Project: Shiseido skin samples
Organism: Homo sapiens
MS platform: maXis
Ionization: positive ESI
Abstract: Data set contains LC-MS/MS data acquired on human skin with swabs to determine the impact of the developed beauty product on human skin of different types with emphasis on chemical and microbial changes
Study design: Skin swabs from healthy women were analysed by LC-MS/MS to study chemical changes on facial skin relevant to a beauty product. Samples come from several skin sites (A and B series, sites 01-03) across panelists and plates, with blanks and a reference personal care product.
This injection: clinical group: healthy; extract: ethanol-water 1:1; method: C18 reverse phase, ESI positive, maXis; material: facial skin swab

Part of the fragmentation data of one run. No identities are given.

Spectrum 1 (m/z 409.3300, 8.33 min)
374.351(129);385.339(264);407.790(138);409.329(999)

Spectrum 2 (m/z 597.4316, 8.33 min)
125.090(65);139.137(75);177.112(53);249.218(54);283.254(52);285.286(65);314.762(52);319.234(52);361.227(55);375.195(60);441.279(56);467.923(68);542.798(53);580.481(57);580.501(53);595.163(77);595.488(118);597.427(999)

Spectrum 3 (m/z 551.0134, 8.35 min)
87.083(218);115.968(231);149.120(190);176.102(175);178.118(166);197.226(181);249.949(192);347.243(194);395.312(205);452.475(177);528.022(291);529.996(194);535.463(263);536.997(999);537.498(162);537.992(209);540.477(194);547.005(224)

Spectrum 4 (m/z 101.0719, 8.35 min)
100.509(212);101.071(999);101.261(28)

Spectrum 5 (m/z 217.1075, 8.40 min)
80.949(177);95.060(157);174.976(143);200.938(199);201.102(155);217.105(999)

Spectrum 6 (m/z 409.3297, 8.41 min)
243.290(131);300.133(104);308.216(66);391.800(53);392.350(85);409.329(999)

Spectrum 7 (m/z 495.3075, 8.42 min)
167.010(115);214.115(113);249.061(145);269.779(124);282.272(134);301.011(82);302.822(115);320.872(178);326.127(119);333.195(195);397.263(154);411.365(89);414.325(134);433.051(82);448.713(115);458.368(82);492.472(128);493.366(999)

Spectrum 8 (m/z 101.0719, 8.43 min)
100.110(192);101.071(999)

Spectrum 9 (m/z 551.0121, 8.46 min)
101.098(562);115.966(431);190.916(491);207.023(475);239.204(535);268.256(415);299.257(415);307.227(595);417.051(530);431.948(508);487.784(426);513.951(852);527.999(437);536.988(644);538.003(999);539.268(622);548.480(464);548.991(431)

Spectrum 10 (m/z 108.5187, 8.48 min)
99.512(769);108.522(999)

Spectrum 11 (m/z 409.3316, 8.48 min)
147.100(192);240.881(182);261.109(129);266.303(192);340.770(141);351.230(78);383.329(199);389.339(160);395.353(136);407.296(131);409.333(999)

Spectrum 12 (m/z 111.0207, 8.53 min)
100.016(999)

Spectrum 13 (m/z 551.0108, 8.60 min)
80.947(514);225.049(525);229.921(514);251.117(525);299.252(970);300.264(473);315.297(462);327.315(577);448.343(468);509.304(687);527.988(473);528.990(473);534.481(531);536.475(439);536.997(462);539.500(462);548.478(456);549.451(999)

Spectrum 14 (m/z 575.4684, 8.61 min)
133.092(107);163.063(81);241.216(66);255.225(77);306.985(91);309.281(102);348.907(74);387.208(83);429.033(85);441.302(84);489.415(62);525.278(88);540.506(84);541.390(64);570.301(106);572.459(66);573.480(213);575.462(999)

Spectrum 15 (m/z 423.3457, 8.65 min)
110.104(63);125.099(44);191.179(68);226.214(54);234.184(64);255.122(37);336.843(52);378.792(43);395.235(31);406.377(151);423.344(999)

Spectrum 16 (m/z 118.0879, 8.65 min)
118.087(999);118.111(298)

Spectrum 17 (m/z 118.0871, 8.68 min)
118.083(999)

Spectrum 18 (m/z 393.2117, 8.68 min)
82.949(122);294.127(142);337.027(140);393.208(999)

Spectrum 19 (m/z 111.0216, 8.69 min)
100.014(999)

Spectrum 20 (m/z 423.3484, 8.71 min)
101.094(65);159.110(96);184.884(53);198.107(98);258.123(76);308.905(30);351.204(100);359.364(78);363.321(10);365.896(16);378.811(41);380.980(71);402.207(25);406.361(59);418.234(94);421.235(68);423.346(999)

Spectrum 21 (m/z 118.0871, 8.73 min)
107.019(111);118.087(999)

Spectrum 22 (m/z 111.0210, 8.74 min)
100.015(999)

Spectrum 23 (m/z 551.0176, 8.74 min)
133.977(210);135.984(249);175.136(255);229.979(276);252.233(322);309.279(492);317.210(301);340.928(249);385.184(267);480.980(255);489.296(279);528.114(413);535.457(225);537.000(999);538.998(261);548.341(213);549.368(322);549.399(203)

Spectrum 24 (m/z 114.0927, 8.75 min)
114.031(144);114.093(999);114.131(81)

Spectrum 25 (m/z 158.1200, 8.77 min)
90.977(423);123.077(506);135.968(333);141.096(432);151.987(391);158.116(999)

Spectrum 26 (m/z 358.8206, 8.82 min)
173.129(979);190.912(999);311.184(887);313.204(510);342.253(204);357.159(816)

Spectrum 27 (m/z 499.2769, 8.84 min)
79.985(19);180.913(82);276.903(66);285.022(65);303.843(89);343.326(65);361.209(66);366.169(64);444.303(78);463.237(53);497.265(101);497.373(29);499.276(999)

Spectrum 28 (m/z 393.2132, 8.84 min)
149.029(171);160.918(78);279.160(104);355.034(35);391.238(87);391.317(123);393.209(999)

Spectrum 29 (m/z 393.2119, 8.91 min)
158.966(192);160.989(116);203.028(86);215.111(60);357.072(101);388.106(40);391.323(75);393.210(999)

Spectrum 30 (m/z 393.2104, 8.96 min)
124.091(874);209.908(156);253.173(999);262.090(687);341.068(708);372.327(947);391.301(676)

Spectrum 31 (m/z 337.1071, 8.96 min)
244.064(166);263.165(126);271.092(136);293.076(190);296.333(195);300.802(26);337.104(999)

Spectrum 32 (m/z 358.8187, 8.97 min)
163.075(32);187.023(164);190.905(999);208.916(119);270.927(130);285.267(128);295.153(141);335.179(124);357.192(98);357.266(115)

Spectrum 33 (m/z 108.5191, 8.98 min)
108.051(999)

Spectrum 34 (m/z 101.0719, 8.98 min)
89.507(182);101.073(999)

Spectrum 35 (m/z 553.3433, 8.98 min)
134.097(167);189.111(129);239.152(159);261.169(186);285.244(119);309.284(154);355.069(122);459.381(130);477.300(145);497.270(999);498.281(520);537.493(143);537.999(148);538.845(134);548.341(180);550.572(146);550.630(186);551.633(194)

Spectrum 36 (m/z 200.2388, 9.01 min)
155.974(206);200.239(999)

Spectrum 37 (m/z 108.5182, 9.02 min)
93.045(999);108.515(639)

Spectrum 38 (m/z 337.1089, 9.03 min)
121.051(200);133.080(306);193.108(214);227.134(200);235.233(192);302.067(208);337.107(999)

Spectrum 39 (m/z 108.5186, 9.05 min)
108.080(999)

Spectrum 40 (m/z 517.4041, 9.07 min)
133.082(256);172.986(162);176.116(153);190.915(111);208.911(121);219.174(108);249.167(113);268.848(106);270.247(93);291.835(183);292.112(111);298.062(129);385.206(119);472.309(122);515.345(315);515.412(343);515.496(143);517.401(999)

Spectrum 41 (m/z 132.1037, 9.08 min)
86.098(691);86.111(416);98.963(577);100.957(200);109.021(362);111.016(266);114.957(242);117.964(242);132.104(999)

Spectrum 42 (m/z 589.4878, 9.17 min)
162.124(143);256.226(141);301.174(188);310.310(203);316.900(159);384.957(169);419.217(160);459.304(155);489.368(116);515.407(119);531.402(119);586.387(239);586.424(155);586.474(124);587.496(130);587.552(979);587.906(327);589.484(999)

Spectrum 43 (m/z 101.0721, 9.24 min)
101.071(999);101.509(105)

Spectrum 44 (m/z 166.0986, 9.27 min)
124.085(236);125.091(156);150.067(125);166.100(999)

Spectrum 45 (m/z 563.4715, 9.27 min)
131.051(355);133.083(268);135.100(292);140.089(355);177.106(313);222.100(296);239.223(313);282.280(613);309.278(599);309.829(254);327.330(254);377.373(324);383.380(303);544.386(313);547.424(310);560.415(355);560.514(999);561.860(640)

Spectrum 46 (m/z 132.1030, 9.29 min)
86.096(431);116.969(151);124.965(195);130.037(44);132.100(999)

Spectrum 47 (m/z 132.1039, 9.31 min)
86.095(154);90.501(140);99.509(53);117.963(298);132.103(999)

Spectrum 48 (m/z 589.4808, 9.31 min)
93.060(70);133.079(80);148.085(91);191.179(75);205.146(98);263.199(90);277.189(83);327.288(69);372.896(71);419.334(102);421.104(73);433.232(71);498.137(69);552.405(70);587.356(91);587.415(297);587.546(356);589.480(999)

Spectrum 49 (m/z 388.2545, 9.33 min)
89.066(563);177.104(588);182.995(518);187.062(550);190.901(613);200.989(392);208.908(392);211.125(613);223.065(348);266.134(329);281.997(133);283.094(430);371.235(999);371.267(493);386.327(322)

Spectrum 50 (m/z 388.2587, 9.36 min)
80.948(999);147.050(828);219.114(742);259.048(124);327.325(162);363.975(580);371.222(818)

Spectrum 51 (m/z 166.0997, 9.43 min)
125.108(111);126.114(206);149.077(79);149.085(109);151.961(132);166.099(999)

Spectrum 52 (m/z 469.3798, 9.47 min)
214.145(20);287.173(189);289.172(77);293.144(74);297.145(20);300.123(77);325.238(55);384.917(84);466.971(81);467.282(38);467.353(71);467.771(30);469.376(999)

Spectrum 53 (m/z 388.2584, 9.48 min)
142.977(262);195.050(275);199.071(193);211.209(279);222.110(226);230.993(179);272.799(203);284.093(282);304.181(216);328.210(143);340.187(322);349.144(199);369.180(83);371.233(999);372.224(189);386.252(216);386.348(212)

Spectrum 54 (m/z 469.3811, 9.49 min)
118.086(65);217.043(53);220.160(54);261.140(39);283.175(58);285.163(45);287.185(44);333.169(102);416.375(18);467.387(47);469.379(999)

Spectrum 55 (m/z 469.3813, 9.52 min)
101.075(100);132.987(70);174.105(90);243.124(81);287.168(67);288.180(43);303.893(36);305.192(45);444.980(62);449.021(62);451.381(63);469.377(999)

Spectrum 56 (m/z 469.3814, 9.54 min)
133.094(160);137.094(19);155.104(116);181.051(84);190.902(97);281.132(77);287.178(102);316.158(57);411.344(106);462.079(22);469.380(999)

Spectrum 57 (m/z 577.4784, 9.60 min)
158.967(105);164.920(148);165.923(117);190.899(78);238.911(71);293.174(128);327.294(85);339.298(137);391.973(38);457.971(57);570.879(45);574.497(59);575.294(86);575.403(54);575.453(65);575.514(65);575.536(74);577.480(999)

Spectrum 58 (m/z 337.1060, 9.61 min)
132.985(222);182.025(99);205.083(184);319.281(61);335.259(150);337.104(999)

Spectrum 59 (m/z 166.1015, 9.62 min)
165.114(231);165.150(151);166.100(999);166.132(221)

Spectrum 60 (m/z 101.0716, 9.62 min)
101.071(999);101.093(145);101.129(45);101.509(150)

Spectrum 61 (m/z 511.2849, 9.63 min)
107.970(67);142.939(999);144.936(63);148.032(55);160.952(219);165.099(88);177.107(68);254.250(81);261.251(87);326.301(95);379.243(77);445.278(83);469.379(155);479.269(62);491.802(51);496.985(63);509.260(60);511.284(271)

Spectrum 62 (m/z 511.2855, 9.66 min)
106.964(66);142.939(999);142.965(40);145.148(25);150.131(57);160.952(56);160.984(34);191.081(42);201.147(43);203.007(41);236.036(60);236.077(57);255.065(44);256.259(52);271.267(47);323.191(33);343.005(70);511.284(166)

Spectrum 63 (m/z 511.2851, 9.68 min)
80.949(43);95.086(16);142.938(999);142.998(19);144.939(30);154.060(31);160.949(128);212.148(38);223.152(25);254.245(30);267.157(26);282.271(61);374.216(34);441.293(22);509.381(24);509.443(16);509.499(38);511.278(201)

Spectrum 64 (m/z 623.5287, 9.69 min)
190.108(106);213.932(82);222.877(62);254.961(53);289.946(61);337.109(55);337.269(55);351.946(54);385.192(66);489.057(88);557.998(95);563.324(61);564.856(64);613.417(68);621.416(82);621.564(91);621.965(104);623.521(999)

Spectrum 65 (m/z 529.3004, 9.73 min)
142.937(999);158.913(133);175.132(111);199.070(95);224.073(77);226.956(140);249.166(72);290.174(110);305.200(106);499.012(62);510.456(76);511.281(512);512.288(237);513.285(172);514.291(87);523.999(88);526.391(85);527.286(141)

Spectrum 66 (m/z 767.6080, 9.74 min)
101.073(109);102.069(64);133.085(65);227.203(101);255.232(120);266.851(80);425.282(75);466.329(64);516.882(76);738.502(75);749.915(66);764.507(69);764.655(100);764.981(92);765.581(85);765.653(92);765.808(86);767.597(999)

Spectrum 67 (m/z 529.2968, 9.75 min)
142.938(999);144.934(61);158.910(117);160.946(90);177.154(81);226.060(95);241.222(58);253.160(87);467.221(61);487.358(88);511.280(823);511.345(89);512.278(361);526.301(56);526.392(55);527.263(51);527.433(55);529.304(402)

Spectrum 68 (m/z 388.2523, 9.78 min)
147.068(248);203.020(241);305.149(195);371.231(999);386.219(393);388.247(503)

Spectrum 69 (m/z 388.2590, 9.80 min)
133.086(509);241.033(460);327.212(351);331.253(569);353.217(316);371.229(999);386.289(302);388.263(386)

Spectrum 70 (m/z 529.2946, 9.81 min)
142.907(33);142.939(999);143.121(33);143.153(33);144.932(50);158.911(95);229.033(43);249.202(25);359.855(21);401.008(51);506.967(29);511.283(372);511.360(34);512.289(151);513.274(47);526.991(38);527.363(17);529.291(43)

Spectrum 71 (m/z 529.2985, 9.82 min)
80.948(41);142.940(999);143.938(43);144.934(59);158.962(46);160.949(38);191.907(39);226.956(54);241.200(38);278.216(52);280.196(41);486.782(36);511.285(491);512.289(171);526.440(46);527.250(54);527.447(45);529.294(187)

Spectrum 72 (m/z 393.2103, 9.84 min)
159.973(144);172.118(100);208.912(110);226.952(72);317.096(64);393.212(999)

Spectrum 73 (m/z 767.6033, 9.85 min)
197.021(36);227.204(39);255.235(243);255.303(33);269.246(60);270.249(38);283.262(53);326.841(39);485.385(36);527.391(32);554.191(31);643.506(32);661.458(34);731.982(36);764.614(69);764.671(49);765.648(65);767.599(999)

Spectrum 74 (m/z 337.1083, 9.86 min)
135.005(158);202.121(169);205.200(225);319.277(113);335.180(95);337.106(999)
